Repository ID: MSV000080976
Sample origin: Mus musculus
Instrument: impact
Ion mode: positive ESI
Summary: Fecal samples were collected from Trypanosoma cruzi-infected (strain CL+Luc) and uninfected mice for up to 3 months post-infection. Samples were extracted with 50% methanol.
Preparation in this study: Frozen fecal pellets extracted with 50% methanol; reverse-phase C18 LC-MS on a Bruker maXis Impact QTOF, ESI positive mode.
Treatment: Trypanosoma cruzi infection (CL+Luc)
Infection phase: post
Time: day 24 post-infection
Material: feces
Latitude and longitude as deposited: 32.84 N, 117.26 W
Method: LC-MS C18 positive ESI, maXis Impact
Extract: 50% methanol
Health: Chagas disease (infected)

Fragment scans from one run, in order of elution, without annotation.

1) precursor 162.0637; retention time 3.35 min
large (> 50 %): m/z 116.054
medium (15–50 %): m/z 89.044, 120.047, 144.048
small (≤ 15 %): m/z 69.002, 92.055, 94.069, 117.058, 122.064, 134.064

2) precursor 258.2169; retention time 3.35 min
large (> 50 %): m/z 240.199
medium (15–50 %): m/z 222.189
small (≤ 15 %): m/z 70.071, 81.075, 84.086, 95.091, 110.076, 123.120, 241.203, 256.198

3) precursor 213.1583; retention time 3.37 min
large (> 50 %): m/z 135.121
medium (15–50 %): m/z 79.059, 93.074, 107.090
small (≤ 15 %): m/z 83.054, 91.058, 105.048, 133.105, 136.125, 149.136

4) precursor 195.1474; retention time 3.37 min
large (> 50 %): m/z 135.121
medium (15–50 %): m/z 79.059, 93.075, 107.090
small (≤ 15 %): m/z 81.075, 83.055, 91.059, 105.049, 133.105, 137.063

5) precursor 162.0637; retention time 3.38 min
large (> 50 %): m/z 116.054
medium (15–50 %): m/z 89.043, 120.049, 144.048
small (≤ 15 %): m/z 92.055, 94.069, 105.049, 117.060, 134.065, 145.052

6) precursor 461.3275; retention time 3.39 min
large (> 50 %): m/z 135.121
medium (15–50 %): m/z 86.101, 120.085, 136.080, 195.142, 211.136
small (≤ 15 %): m/z 72.086, 133.104, 177.132, 231.175

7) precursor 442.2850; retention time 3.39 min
large (> 50 %): m/z 206.121
medium (15–50 %): m/z 205.137, 277.195
small (≤ 15 %): m/z 107.054, 207.124, 220.137, 223.148, 276.210, 294.221, 425.246

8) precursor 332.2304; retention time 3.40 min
large (> 50 %): m/z 86.102, 173.132
medium (15–50 %): m/z 132.106, 219.137
small (≤ 15 %): m/z 84.086, 110.076, 128.111, 174.135, 201.129, 299.102

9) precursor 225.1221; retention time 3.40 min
large (> 50 %): m/z 91.059, 119.089, 137.100, 163.062
medium (15–50 %): m/z 105.075, 107.052, 133.106, 161.101, 162.060, 167.074

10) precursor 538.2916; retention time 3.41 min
large (> 50 %): m/z 86.101, 110.076, 172.119, 217.140, 265.157, 279.173, 313.180
medium (15–50 %): m/z 104.057, 218.105, 295.170

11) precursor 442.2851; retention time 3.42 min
large (> 50 %): m/z 206.121
medium (15–50 %): m/z 205.137, 277.195
small (≤ 15 %): m/z 72.086, 107.054, 207.124, 220.137, 276.210, 294.221, 425.246

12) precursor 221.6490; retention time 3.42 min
large (> 50 %): m/z 162.059
medium (15–50 %): m/z 107.054, 144.049
small (≤ 15 %): m/z 105.049, 108.057, 116.054, 134.064, 148.043, 163.062, 206.121

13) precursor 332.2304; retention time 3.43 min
large (> 50 %): m/z 70.071, 86.101, 173.133, 175.043, 207.069
medium (15–50 %): m/z 110.076, 112.091, 119.053, 147.049, 167.073

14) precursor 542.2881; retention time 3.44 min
large (> 50 %): m/z 86.101, 157.137, 187.148, 218.105, 236.116, 265.158, 279.173, 295.169, 313.178, 458.230

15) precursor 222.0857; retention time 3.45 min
large (> 50 %): m/z 162.059
medium (15–50 %): m/z 107.053, 144.048
small (≤ 15 %): m/z 108.057, 116.054, 134.063, 148.044, 163.061, 165.028, 206.120

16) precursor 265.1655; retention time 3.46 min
large (> 50 %): m/z 72.087, 120.085
medium (15–50 %): m/z 166.091
small (≤ 15 %): m/z 103.060, 107.053, 110.077, 118.069, 121.087, 131.053, 167.094

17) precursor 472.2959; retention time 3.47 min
large (> 50 %): m/z 206.121, 236.131
medium (15–50 %): m/z 137.064, 205.137, 235.148, 237.135, 277.194, 307.205, 455.256
small (≤ 15 %): m/z 306.221

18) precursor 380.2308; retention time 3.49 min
large (> 50 %): m/z 187.148
medium (15–50 %): m/z 86.101, 142.127
small (≤ 15 %): m/z 74.065, 101.076, 120.085, 143.123, 166.090, 188.151, 215.142

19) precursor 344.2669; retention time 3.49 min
large (> 50 %): m/z 86.101, 185.169, 229.158
medium (15–50 %): m/z 70.071, 72.085, 84.085, 183.153, 298.072
small (≤ 15 %): m/z 110.076, 204.064

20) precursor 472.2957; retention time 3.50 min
large (> 50 %): m/z 206.121, 236.131
medium (15–50 %): m/z 137.064, 205.137, 207.124, 235.147, 277.194, 307.205, 455.256
small (≤ 15 %): m/z 237.135

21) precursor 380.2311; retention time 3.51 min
large (> 50 %): m/z 187.148
medium (15–50 %): m/z 86.101, 142.127
small (≤ 15 %): m/z 74.066, 101.075, 120.085, 143.123, 166.090, 188.150, 215.143

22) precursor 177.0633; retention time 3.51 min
large (> 50 %): m/z 89.043, 117.038, 134.040
medium (15–50 %): m/z 106.045, 145.032, 149.063
small (≤ 15 %): m/z 78.052, 105.045, 135.046, 177.061

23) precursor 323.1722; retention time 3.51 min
large (> 50 %): m/z 164.074
medium (15–50 %): m/z 124.080, 136.080
small (≤ 15 %): m/z 96.086, 110.076, 137.081, 152.074, 165.078, 177.060, 182.085

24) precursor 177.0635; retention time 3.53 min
large (> 50 %): m/z 89.043
medium (15–50 %): m/z 78.051, 117.038, 134.041, 145.033, 149.063
small (≤ 15 %): m/z 91.060, 105.046, 106.046, 118.042

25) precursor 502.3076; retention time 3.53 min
large (> 50 %): m/z 236.131
medium (15–50 %): m/z 137.063, 235.147, 237.135, 306.220, 307.205
small (≤ 15 %): m/z 250.146, 253.156, 324.231, 485.267

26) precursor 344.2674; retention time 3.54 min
large (> 50 %): m/z 86.101, 185.168
medium (15–50 %): m/z 72.086, 245.190
small (≤ 15 %): m/z 132.106, 182.052, 183.056, 186.170, 208.032, 209.035

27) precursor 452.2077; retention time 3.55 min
large (> 50 %): m/z 239.178, 299.186
medium (15–50 %): m/z 86.101, 126.096, 180.104, 188.039, 215.129, 260.059, 273.170
small (≤ 15 %): m/z 120.084

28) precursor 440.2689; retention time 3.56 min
large (> 50 %): m/z 147.048, 206.121
medium (15–50 %): m/z 204.105, 277.194, 294.220
small (≤ 15 %): m/z 119.053, 148.052, 203.121, 207.124, 274.195

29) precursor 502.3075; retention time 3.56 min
large (> 50 %): m/z 236.131
medium (15–50 %): m/z 137.064, 235.147, 237.135, 307.206
small (≤ 15 %): m/z 250.146, 253.158, 306.221, 324.230, 485.266

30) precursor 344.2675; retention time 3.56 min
large (> 50 %): m/z 86.101, 185.168
medium (15–50 %): m/z 72.087, 110.076, 213.163, 245.189
small (≤ 15 %): m/z 132.106, 137.097, 183.054, 204.177
